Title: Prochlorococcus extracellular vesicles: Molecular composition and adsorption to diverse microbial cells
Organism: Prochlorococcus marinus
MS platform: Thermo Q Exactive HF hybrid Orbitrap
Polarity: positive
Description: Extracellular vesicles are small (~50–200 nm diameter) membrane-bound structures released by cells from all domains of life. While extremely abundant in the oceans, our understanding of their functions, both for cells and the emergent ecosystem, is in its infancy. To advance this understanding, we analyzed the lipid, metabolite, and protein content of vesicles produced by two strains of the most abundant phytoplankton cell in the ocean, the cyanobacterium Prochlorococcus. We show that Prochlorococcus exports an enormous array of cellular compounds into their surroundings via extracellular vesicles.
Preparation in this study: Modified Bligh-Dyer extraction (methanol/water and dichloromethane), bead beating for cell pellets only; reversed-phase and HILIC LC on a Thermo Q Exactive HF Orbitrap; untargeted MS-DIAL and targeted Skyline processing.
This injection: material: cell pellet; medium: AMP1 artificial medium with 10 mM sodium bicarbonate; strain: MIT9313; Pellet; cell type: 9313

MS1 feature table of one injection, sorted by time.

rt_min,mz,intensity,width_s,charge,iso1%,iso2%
2.53,139.050,5.6e4,7,-,-,-
2.55,323.170,3.3e5,5,-,-,-
2.55,186.149,2.6e5,7,-,-,-
2.55,180.035,1.3e5,6,-,-,-
2.55,373.093,1.2e5,26,-,-,-
2.55,392.097,6.1e4,9,-,-,-
2.55,95.044,6.0e4,4,-,-,-
2.56,346.222,2.6e5,6,-,-,-
2.56,251.085,2.5e5,9,-,-,-
2.56,267.207,1.3e5,5,-,-,-
2.56,160.133,1.2e5,6,-,-,-
2.56,230.175,8.7e4,5,-,-,-
2.56,231.084,6.7e4,4,-,-,-
2.56,610.184,6.6e4,4,-,-,-
2.56,273.298,6.5e4,4,-,-,-
2.58,216.159,5.4e5,7,-,-,-
2.58,187.094,5.1e5,5,-,-,-
2.58,165.112,3.7e5,4,-,-,-
2.58,306.127,3.0e5,6,-,-,-
2.58,276.041,2.1e5,5,-,-,-
2.58,256.997,1.9e5,5,-,-,-
2.58,345.152,1.9e5,6,-,-,-
2.58,360.201,1.6e5,4,-,-,-
2.58,259.115,1.6e5,13,-,-,-
2.58,155.118,1.4e5,7,-,-,-
2.58,192.062,5.8e4,10,-,-,-
2.59,174.112,6.2e5,6,-,-,-
2.59,176.128,5.1e5,6,-,-,-
2.59,235.015,4.4e5,7,-,-,-
2.59,254.059,4.2e5,5,-,-,-
2.59,337.105,2.9e5,6,-,-,-
2.59,107.071,2.5e5,4,-,-,-
2.59,184.133,2.1e5,6,-,-,-
2.59,298.023,1.4e5,4,-,-,-
2.61,201.160,5.7e5,5,-,-,-
2.61,132.681,4.5e5,6,-,-,-
2.61,133.473,4.4e5,6,-,-,-
2.61,141.066,3.3e5,6,-,-,-
2.61,301.126,3.2e5,4,-,-,-
2.61,223.142,3.1e5,4,-,-,-
